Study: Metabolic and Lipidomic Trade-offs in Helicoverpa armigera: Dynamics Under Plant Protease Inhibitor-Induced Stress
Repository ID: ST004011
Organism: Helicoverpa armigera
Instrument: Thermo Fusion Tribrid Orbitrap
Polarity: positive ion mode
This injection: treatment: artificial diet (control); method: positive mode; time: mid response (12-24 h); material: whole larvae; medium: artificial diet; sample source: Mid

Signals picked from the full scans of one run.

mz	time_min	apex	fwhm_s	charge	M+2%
371.361	1.62	5.5e4	9	-	-
533.839	1.62	5.1e4	25	-	-
422.287	1.62	5.0e4	16	-	-
452.198	1.62	3.3e4	9	-	-
303.302	1.65	7.4e5	13	-	-
614.326	1.65	5.8e5	14	1	-
303.296	1.65	2.9e5	11	-	-
409.303	1.65	2.7e5	13	1	-
303.868	1.65	2.4e5	9	-	-
300.751	1.65	2.1e5	9	-	-
465.270	1.65	9.1e4	7	-	-
467.298	1.65	7.1e4	38	2	-
349.175	1.65	6.8e4	18	-	-
287.220	1.65	5.2e4	39	-	-
556.439	1.65	5.1e4	38	-	-
540.407	1.65	4.9e4	11	-	-
1162.534	1.65	4.8e4	11	-	-
511.826	1.65	4.5e4	56	-	-
258.108	1.65	4.2e4	47	-	-
688.516	1.65	4.0e4	13	-	-
302.314	1.68	9.0e5	13	-	-
449.296	1.68	5.2e5	9	1	-
564.302	1.68	3.6e5	16	1	-
852.531	1.68	1.5e5	7	1	-
381.272	1.68	1.3e5	16	-	-
1118.572	1.68	1.1e5	13	1	-
440.334	1.68	1.1e5	13	-	-
281.245	1.68	1.0e5	23	-	-
580.277	1.68	9.2e4	16	-	-
567.247	1.68	7.7e4	20	-	-
701.386	1.68	6.9e4	14	-	-
560.235	1.68	6.5e4	18	-	-
1137.599	1.68	4.9e4	11	-	-
267.194	1.68	4.2e4	32	-	-
544.261	1.71	7.7e5	23	-	-
500.273	1.71	6.3e5	16	1	-
1035.635	1.71	5.9e5	9	1	-
1015.569	1.71	5.4e5	9	1	17
306.277	1.71	4.1e5	13	1	-
1057.616	1.71	4.0e5	9	1	16
608.290	1.71	2.0e5	20	1	-
476.252	1.71	1.9e5	11	-	-
973.523	1.71	1.8e5	14	1	-
514.230	1.71	1.6e5	14	-	-
288.251	1.71	1.5e5	11	-	-
1043.551	1.71	1.3e5	16	1	-
1039.593	1.71	1.3e5	13	1	-
521.838	1.71	1.2e5	11	-	-
514.840	1.71	1.1e5	14	-	-
1061.575	1.71	7.9e4	11	-	-
995.504	1.71	7.6e4	13	-	-
465.140	1.71	6.8e4	23	-	-
852.477	1.71	5.9e4	9	-	-
546.267	1.71	4.4e4	22	-	-
783.568	1.71	3.9e4	52	-	-
447.269	1.71	3.4e4	13	-	-
836.536	1.74	7.8e5	9	1	13
951.541	1.74	5.7e5	13	1	17
997.546	1.74	4.5e5	13	1	19
500.310	1.74	3.7e5	11	1	-
520.237	1.74	3.2e5	23	-	-
519.300	1.74	2.3e5	13	-	-
1072.567	1.74	1.8e5	13	1	-
1037.552	1.74	1.2e5	16	1	-
1094.549	1.74	1.1e5	14	1	-
518.363	1.74	9.2e4	14	-	-
349.319	1.74	8.3e4	13	-	-
862.539	1.74	7.9e4	36	-	-
659.339	1.74	6.7e4	16	-	-
1140.553	1.74	5.8e4	13	-	-
844.528	1.74	5.4e4	41	-	-
560.225	1.74	5.1e4	23	-	-
602.273	1.74	5.0e4	14	-	-
784.580	1.74	4.9e4	47	-	-
1019.529	1.77	1.8e5	14	1	-
775.591	1.77	1.7e5	11	1	-
1041.509	1.77	7.5e4	14	-	-
514.221	1.77	7.0e4	13	-	-
355.282	1.77	5.3e4	36	-	-
455.168	1.77	4.1e4	14	-	-
270.277	1.77	3.8e4	22	-	-
478.386	1.80	4.5e5	11	1	-
506.261	1.80	1.7e5	13	1	-
476.254	1.80	1.6e5	13	-	-
806.546	1.80	1.5e5	9	-	-
504.269	1.80	1.3e5	18	-	-
277.178	1.80	1.0e5	9	-	-
476.258	1.80	1.0e5	11	-	-
310.244	1.80	8.8e4	27	-	-
846.544	1.80	8.5e4	31	-	-
426.258	1.80	7.3e4	18	-	-
340.282	1.80	6.7e4	11	-	-
878.540	1.80	6.5e4	14	-	-
872.536	1.80	5.7e4	9	-	-
943.572	1.80	5.6e4	11	-	-
258.285	1.80	5.3e4	7	-	-
292.233	1.80	5.3e4	14	-	-
263.235	1.80	5.1e4	27	-	-
787.524	1.80	5.0e4	7	-	-
1017.487	1.80	5.0e4	13	-	-
489.813	1.80	4.9e4	20	-	-
338.339	1.80	4.2e4	23	-	-
480.305	1.83	8.2e5	13	1	-
339.248	1.83	6.1e5	13	1	-
429.269	1.83	6.0e5	11	1	-
490.287	1.83	5.8e5	13	1	-
545.265	1.83	2.0e5	25	-	-
286.308	1.83	1.9e5	13	1	-
422.324	1.83	1.9e5	13	1	-
445.243	1.83	1.4e5	11	-	-
408.392	1.83	1.4e5	22	1	-
362.324	1.83	1.1e5	13	-	-
437.371	1.83	1.0e5	13	-	-
521.241	1.83	8.8e4	23	-	-
414.355	1.83	7.3e4	11	-	-
650.195	1.83	6.2e4	20	-	-
395.274	1.83	5.6e4	25	-	-
600.374	1.83	5.5e4	7	-	-
536.211	1.83	5.5e4	20	-	-
390.261	1.83	5.5e4	9	-	-
459.353	1.83	5.4e4	11	-	-
299.256	1.83	5.0e4	30	-	-
320.285	1.83	4.7e4	39	-	-
264.129	1.83	4.1e4	18	-	-
526.428	1.83	3.7e4	25	-	-
544.277	1.83	3.6e4	7	-	-
702.532	1.83	3.4e4	23	-	-
379.254	1.86	8.2e5	11	1	-
344.313	1.86	4.3e5	13	1	-
509.284	1.86	2.7e5	16	1	-
328.319	1.86	2.6e5	16	1	-
371.324	1.86	1.9e5	11	1	-
588.225	1.86	1.7e5	29	1	-
395.228	1.86	1.7e5	9	-	-
458.263	1.86	1.7e5	18	1	-
528.302	1.86	1.5e5	13	1	-
393.306	1.86	1.1e5	9	-	-
502.288	1.86	1.1e5	18	1	-
464.274	1.86	8.4e4	11	-	-
316.330	1.86	8.1e4	20	-	-
758.565	1.86	5.2e4	45	-	-
268.261	1.86	4.5e4	9	-	-
330.334	1.86	4.2e4	20	-	-
361.230	1.86	3.7e4	11	-	-
340.246	1.86	3.6e4	13	-	-
526.311	1.86	3.4e4	16	-	-
604.199	1.86	3.3e4	16	-	-
372.308	1.89	7.9e5	13	1	-
309.240	1.89	3.1e5	31	-	-
566.243	1.89	2.1e5	31	-	-
344.277	1.89	2.1e5	32	1	-
491.274	1.89	1.0e5	18	-	-
384.308	1.89	8.2e4	13	-	-
511.324	1.89	6.9e4	57	-	-
656.212	1.89	6.4e4	27	-	-
531.266	1.89	6.3e4	14	-	-
298.272	1.89	5.0e4	25	-	-
868.526	1.89	4.9e4	14	1	-
286.236	1.89	4.3e4	20	-	-
676.277	1.89	4.0e4	20	-	-
847.547	1.89	3.9e4	18	-	-
358.329	1.92	4.2e5	11	1	-
263.126	1.92	2.0e5	18	-	-
391.254	1.92	9.1e4	16	-	-
401.236	1.92	6.3e4	13	-	-
360.272	1.92	5.3e4	16	-	-
424.360	1.92	4.7e4	14	-	-
340.228	1.92	4.7e4	13	-	-
280.262	1.92	4.6e4	14	-	-
380.334	1.92	4.5e4	13	-	-
289.152	1.92	3.7e4	11	-	-
548.343	1.92	3.5e4	9	-	-
708.485	1.92	3.4e4	16	-	-
397.198	1.95	4.8e5	20	1	-
369.272	1.95	4.2e5	13	1	-
419.180	1.95	2.3e5	14	1	-
532.277	1.95	2.1e5	9	1	-
435.154	1.95	2.0e5	14	1	-
267.170	1.95	1.8e5	11	-	-
522.352	1.95	1.2e5	7	-	-
365.227	1.95	5.5e4	14	-	-
506.285	1.95	4.7e4	11	-	-
490.325	1.95	4.6e4	9	-	-
577.363	1.95	4.6e4	22	-	-
473.263	1.95	4.2e4	18	-	-
442.256	1.95	3.9e4	18	-	-
363.191	1.95	3.6e4	14	-	-
371.361	1.95	3.6e4	18	-	-
267.194	1.95	3.4e4	14	-	-
516.303	1.98	8.8e5	11	1	-
353.266	1.98	5.9e5	18	1	-
409.232	1.98	5.0e5	14	1	8
316.283	1.98	3.9e5	13	1	-
282.277	1.98	3.7e5	22	1	-
269.246	1.98	1.1e5	13	-	-
395.288	1.98	7.5e4	11	-	-
468.386	1.98	7.3e4	14	-	-
494.342	1.98	5.8e4	13	-	-
812.537	1.98	5.6e4	9	-	-
381.201	1.98	5.2e4	13	-	-
644.491	1.98	4.2e4	22	-	-
555.852	1.98	4.2e4	20	-	-
494.304	1.98	4.1e4	13	-	-
830.548	1.98	3.7e4	16	-	-
621.389	1.98	3.4e4	20	-	-
371.277	2.01	1.6e5	16	1	-
415.279	2.01	7.6e4	11	-	-
532.345	2.01	7.2e4	13	1	-
620.433	2.01	5.0e4	13	1	-
315.266	2.01	4.7e4	7	-	-
584.290	2.01	4.2e4	14	-	-
553.274	2.01	3.9e4	9	-	-
431.253	2.01	3.9e4	14	-	-
863.542	2.01	3.6e4	23	-	-
688.517	2.01	3.5e4	18	-	-
365.206	2.04	3.5e5	18	1	8
360.345	2.04	1.8e5	13	1	-
555.289	2.04	1.1e5	11	1	-
537.300	2.04	8.1e4	14	1	-
453.278	2.04	7.8e4	14	-	-
409.191	2.04	4.6e4	13	-	-
576.407	2.04	3.6e4	13	-	-
474.256	2.04	3.5e4	13	-	-
349.233	2.07	8.9e5	16	1	-
317.206	2.07	8.3e5	11	1	-
317.113	2.07	2.7e5	11	1	-
279.157	2.07	2.3e5	11	1	-
333.180	2.07	1.6e5	11	1	-
291.230	2.07	1.5e5	27	-	-
327.251	2.07	1.2e5	18	1	-
416.334	2.07	1.1e5	16	1	-
341.204	2.07	9.8e4	13	-	-
595.357	2.07	7.6e4	9	-	-
316.308	2.07	6.1e4	7	-	-
437.346	2.07	5.2e4	11	-	-
574.304	2.07	5.0e4	11	-	-
259.204	2.07	4.8e4	16	-	-
528.407	2.07	4.2e4	9	-	-
532.381	2.07	3.7e4	9	-	-
388.303	2.07	3.3e4	13	-	-
295.225	2.10	7.9e5	18	1	-
454.290	2.10	3.6e5	16	1	-
278.218	2.10	2.7e5	14	1	-
328.355	2.10	9.4e4	9	-	-
485.286	2.10	4.6e4	22	-	-
339.188	2.10	4.3e4	9	-	-
367.222	2.13	6.2e5	11	-	-
439.147	2.13	4.3e4	9	-	-
329.266	2.16	3.7e5	14	-	-
314.340	2.19	7.9e5	23	1	-
428.370	2.19	6.5e5	9	-	-
498.280	2.19	4.7e5	13	-	-
398.324	2.19	4.6e5	11	-	-
293.245	2.19	4.4e5	20	-	-
452.274	2.19	4.2e5	22	-	-
372.345	2.19	2.8e5	16	-	-
313.272	2.19	2.1e5	23	-	-
325.235	2.19	1.7e5	16	-	-
995.603	2.22	4.2e5	11	-	-
665.493	2.22	4.0e5	7	-	-
1013.650	2.22	3.3e5	7	-	-
604.288	2.22	2.9e5	19	-	-
386.324	2.22	1.9e5	18	-	-
429.085	2.22	1.9e5	9	-	-
1040.624	2.25	8.9e5	14	2	-
520.290	2.25	7.9e5	12	-	-
599.315	2.25	6.4e5	23	1	-
780.959	2.25	1.9e5	21	-	-
339.287	2.28	7.0e5	21	1	-
1038.117	2.28	4.4e5	9	-	-
539.810	2.28	2.5e5	12	-	-
332.329	2.28	2.3e5	16	-	-
478.310	2.31	6.9e5	16	-	-
478.306	2.31	5.6e5	16	-	-
1030.131	2.31	4.5e5	7	-	-
520.401	2.31	4.2e5	16	-	-
520.386	2.31	3.5e5	19	-	-
977.554	2.31	3.3e5	25	-	-
520.379	2.33	8.3e5	11	-	-
1020.101	2.33	5.6e5	10	-	-
581.306	2.33	3.9e5	25	-	-
520.240	2.33	2.7e5	12	-	-
1030.589	2.33	1.7e5	23	-	-
480.305	2.36	4.0e5	16	-	-
478.315	2.36	3.5e5	10	-	-
351.334	2.36	3.2e5	16	-	-
1001.577	2.36	3.1e5	12	1	-
308.292	2.36	2.3e5	16	-	-
1043.624	2.36	2.0e5	16	1	-
781.461	2.36	1.7e5	10	-	-
404.370	2.36	1.6e5	14	-	-
371.288	2.39	3.7e5	16	-	-
570.352	2.39	2.9e5	14	-	-
978.559	2.39	2.3e5	18	-	-
1031.595	2.39	1.9e5	21	-	-
1035.573	2.39	1.6e5	14	-	-
520.275	2.42	2.9e5	14	-	-
965.580	2.42	2.5e5	16	-	-
355.337	2.42	1.4e5	16	-	-
1022.610	2.42	1.2e5	12	-	-
258.241	2.42	8.9e4	11	-	-
928.633	2.45	3.8e5	12	1	-
840.565	2.45	3.2e5	11	1	-
908.568	2.45	2.3e5	14	-	-
392.277	2.45	2.0e5	12	-	-
886.586	2.48	8.6e5	12	1	12
447.259	2.48	6.8e5	14	-	-
839.581	2.48	4.8e5	11	1	45
966.587	2.48	3.9e5	12	1	-
1006.130	2.48	2.8e5	14	1	-
520.232	2.48	2.1e5	14	-	-
817.600	2.48	1.8e5	9	-	-
564.374	2.48	1.3e5	16	-	-
996.098	2.48	1.2e5	14	-	-
263.235	2.48	1.2e5	34	-	-
454.361	2.48	1.1e5	14	-	-
320.285	2.48	6.5e4	21	-	-
460.279	2.51	5.7e5	27	1	-
964.577	2.51	3.9e5	19	-	-
1028.606	2.51	3.1e5	21	1	-
366.334	2.51	1.5e5	14	-	-
895.590	2.51	9.5e4	9	-	-
502.279	2.51	7.1e4	13	-	-
909.571	2.54	1.1e5	12	-	-
1051.616	2.57	4.1e5	11	-	-
546.276	2.57	1.3e5	34	-	-
1053.120	2.57	1.3e5	11	-	-
1017.623	2.57	1.2e5	12	-	-
433.292	2.57	1.1e5	16	-	-
562.243	2.57	6.8e4	14	-	-
325.235	2.57	6.6e4	18	-	-
332.313	2.57	6.6e4	14	-	-
447.250	2.57	5.4e4	18	-	-
1041.584	2.60	7.3e5	18	1	17
520.294	2.60	2.7e5	9	-	-
972.596	2.60	2.5e5	16	1	-
453.267	2.60	1.7e5	25	-	-
418.386	2.60	1.4e5	13	-	-
560.300	2.60	1.2e5	20	-	-
722.501	2.60	1.1e5	9	-	-
1086.111	2.60	9.7e4	7	-	-
678.474	2.60	9.1e4	14	-	-
1007.593	2.60	7.7e4	11	-	-
338.339	2.60	5.1e4	39	-	-
330.320	2.63	4.0e5	13	-	-
1042.084	2.63	1.3e5	30	-	-
835.976	2.63	1.2e5	20	-	-
545.326	2.63	1.1e5	16	-	-
466.289	2.63	1.0e5	11	-	-
511.300	2.63	9.1e4	7	-	-
1050.587	2.63	8.7e4	14	-	-
516.237	2.63	8.0e4	13	-	-
530.318	2.63	7.1e4	36	-	-
506.285	2.63	7.0e4	13	-	-
1109.571	2.63	7.0e4	14	-	-
986.560	2.63	6.7e4	16	-	-
836.479	2.63	6.0e4	9	-	-
373.292	2.63	5.9e4	14	-	-
344.277	2.63	4.0e4	18	-	-
610.305	2.66	6.5e5	23	1	-
355.282	2.66	3.2e5	20	1	-
914.604	2.66	2.0e5	13	1	-
590.240	2.66	1.2e5	27	-	-
791.950	2.66	1.1e5	21	-	-
634.448	2.66	9.6e4	13	1	-
330.356	2.66	8.8e4	16	-	-
1056.117	2.66	7.9e4	16	2	-
330.371	2.66	3.9e4	16	-	-
546.352	2.69	3.7e5	25	-	-
522.253	2.69	3.7e5	23	1	-
352.316	2.69	1.8e5	14	-	-
328.561	2.69	1.0e5	9	-	-
332.122	2.69	8.0e4	9	-	-
1146.951	2.69	7.3e4	11	-	-
396.342	2.69	6.4e4	14	-	-
746.280	2.69	6.4e4	16	-	-
568.333	2.69	5.2e4	12	-	-
652.211	2.69	5.2e4	9	-	-
500.262	2.69	4.8e4	7	-	-
317.207	2.69	3.5e4	13	-	-
330.323	2.72	6.3e5	14	1	-
330.344	2.72	3.6e5	12	-	-
510.279	2.72	1.7e5	23	1	-
678.292	2.72	1.3e5	21	1	-
330.359	2.72	1.3e5	7	-	-
373.376	2.72	1.2e5	48	-	-
330.313	2.72	8.3e4	14	-	-
600.276	2.72	7.9e4	18	-	-
658.228	2.72	7.5e4	16	-	-
394.327	2.72	6.8e4	9	-	-
315.154	2.72	6.0e4	18	-	-
575.394	2.72	4.9e4	14	-	-
410.408	2.72	4.5e4	21	-	-
296.228	2.72	4.2e4	11	-	-
395.274	2.75	6.4e5	14	1	-
330.349	2.75	2.0e5	14	-	-
411.248	2.75	1.8e5	16	1	-
330.353	2.75	1.2e5	14	-	-
307.225	2.75	1.2e5	25	1	-
351.248	2.75	1.1e5	14	-	-
